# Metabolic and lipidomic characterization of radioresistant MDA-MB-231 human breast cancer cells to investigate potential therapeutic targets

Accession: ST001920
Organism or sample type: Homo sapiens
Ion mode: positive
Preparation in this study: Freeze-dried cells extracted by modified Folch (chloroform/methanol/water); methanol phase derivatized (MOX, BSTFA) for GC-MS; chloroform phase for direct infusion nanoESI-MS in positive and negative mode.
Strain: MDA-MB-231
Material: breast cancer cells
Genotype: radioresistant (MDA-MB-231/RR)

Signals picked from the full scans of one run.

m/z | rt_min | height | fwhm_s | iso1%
1042.3 | 1.69 | 2.5e4 | 1 | 74
1014.5 | 1.69 | 2.4e4 | 1 | -
720.1 | 1.69 | 2.3e4 | 3 | -
577.7 | 1.69 | 2.3e4 | 3 | -
809.5 | 1.69 | 2.2e4 | 1 | -
624.0 | 1.69 | 2.2e4 | 4 | -
628.1 | 1.69 | 2.1e4 | 1 | -
838.4 | 1.69 | 2.1e4 | 9 | -
836.2 | 1.69 | 2.0e4 | 8 | -
768.3 | 1.69 | 2.0e4 | 1 | -
733.1 | 1.69 | 2.0e4 | 4 | -
677.0 | 1.69 | 2.0e4 | 9 | -
1034.1 | 1.69 | 1.8e4 | 2 | -
748.4 | 1.69 | 1.8e4 | 1 | -
776.8 | 1.69 | 1.8e4 | 8 | -
635.1 | 1.69 | 1.7e4 | 1 | -
1058.7 | 1.69 | 1.7e4 | 7 | -
1087.7 | 1.69 | 1.7e4 | 1 | -
759.8 | 1.70 | 3.3e4 | 4 | -
579.1 | 1.70 | 3.1e4 | 3 | -
647.2 | 1.70 | 2.3e4 | 4 | -
599.8 | 1.70 | 2.3e4 | 3 | -
706.8 | 1.70 | 2.3e4 | 3 | -
835.4 | 1.70 | 2.1e4 | 1 | -
1055.9 | 1.70 | 1.9e4 | 1 | -
794.9 | 1.70 | 1.8e4 | 3 | -
583.3 | 1.70 | 1.7e4 | 3 | -
813.3 | 1.70 | 1.7e4 | 2 | -
1071.6 | 1.70 | 1.7e4 | 6 | -
775.9 | 1.70 | 1.7e4 | 2 | -
601.3 | 1.70 | 1.6e4 | 4 | -
762.6 | 1.70 | 3.1e4 | 9 | -
763.7 | 1.70 | 3.1e4 | 3 | -
617.1 | 1.74 | 3.1e4 | 7 | -
613.7 | 1.74 | 2.7e4 | 4 | -
790.3 | 1.74 | 2.6e4 | 9 | -
618.8 | 1.74 | 2.4e4 | 5 | -
618.0 | 1.74 | 2.2e4 | 4 | -
634.2 | 1.74 | 2.1e4 | 4 | -
629.6 | 1.74 | 1.9e4 | 3 | -
709.1 | 1.74 | 1.8e4 | 3 | -
608.3 | 1.74 | 3.4e4 | 1 | -
615.6 | 1.74 | 3.1e4 | 3 | -
631.2 | 1.74 | 3.0e4 | 4 | -
633.1 | 1.74 | 2.5e4 | 2 | -
628.5 | 1.74 | 2.4e4 | 4 | -
835.5 | 1.74 | 2.4e4 | 3 | 78
640.9 | 1.74 | 2.3e4 | 1 | 63
596.1 | 1.74 | 2.2e4 | 1 | -
624.2 | 1.74 | 2.1e4 | 5 | -
633.6 | 1.74 | 1.9e4 | 1 | -
627.7 | 1.74 | 1.9e4 | 6 | -
642.9 | 1.74 | 1.9e4 | 6 | -
769.4 | 1.74 | 1.8e4 | 5 | -
1038.4 | 1.74 | 1.7e4 | 8 | -
896.0 | 1.74 | 2.8e4 | 4 | 76
835.0 | 1.74 | 2.6e4 | 7 | 72
626.2 | 1.74 | 2.6e4 | 6 | -
632.1 | 1.74 | 2.5e4 | 3 | -
611.8 | 1.74 | 2.5e4 | 5 | -
1043.1 | 1.74 | 2.5e4 | 6 | -
706.4 | 1.74 | 2.5e4 | 9 | -
836.4 | 1.74 | 2.3e4 | 6 | 83
744.5 | 1.74 | 2.3e4 | 1 | -
576.3 | 1.74 | 2.3e4 | 8 | -
774.8 | 1.74 | 2.2e4 | 9 | -
768.5 | 1.74 | 2.2e4 | 3 | -
599.0 | 1.74 | 2.2e4 | 4 | -
842.8 | 1.74 | 2.1e4 | 3 | -
721.2 | 1.74 | 2.0e4 | 6 | -
1072.1 | 1.74 | 2.0e4 | 6 | -
796.6 | 1.74 | 2.0e4 | 6 | -
794.6 | 1.74 | 1.8e4 | 9 | -
638.7 | 1.74 | 1.8e4 | 2 | -
1169.0 | 1.74 | 1.7e4 | 2 | -
686.9 | 1.74 | 1.7e4 | 6 | -
590.6 | 1.74 | 1.6e4 | 6 | -
832.9 | 1.74 | 3.4e4 | 7 | -
824.9 | 1.74 | 3.3e4 | 9 | 80
592.2 | 1.74 | 3.3e4 | 6 | -
808.6 | 1.74 | 3.3e4 | 3 | -
832.1 | 1.74 | 3.0e4 | 6 | -
985.4 | 1.74 | 2.9e4 | 4 | 93
746.6 | 1.74 | 2.9e4 | 5 | -
759.2 | 1.74 | 2.8e4 | 5 | -
775.1 | 1.74 | 2.8e4 | 7 | -
780.5 | 1.74 | 2.8e4 | 3 | 48
1008.6 | 1.74 | 2.7e4 | 1 | -
1070.8 | 1.74 | 2.7e4 | 5 | -
774.2 | 1.74 | 2.6e4 | 1 | -
840.6 | 1.74 | 2.5e4 | 7 | 73
597.0 | 1.74 | 2.5e4 | 1 | -
827.2 | 1.74 | 2.5e4 | 7 | 72
507.2 | 1.74 | 2.4e4 | 2 | -
776.2 | 1.74 | 2.4e4 | 9 | 77
600.6 | 1.74 | 2.4e4 | 4 | -
606.9 | 1.74 | 2.4e4 | 6 | -
583.3 | 1.74 | 2.3e4 | 2 | -
598.7 | 1.74 | 2.3e4 | 6 | -
772.7 | 1.74 | 2.2e4 | 1 | -
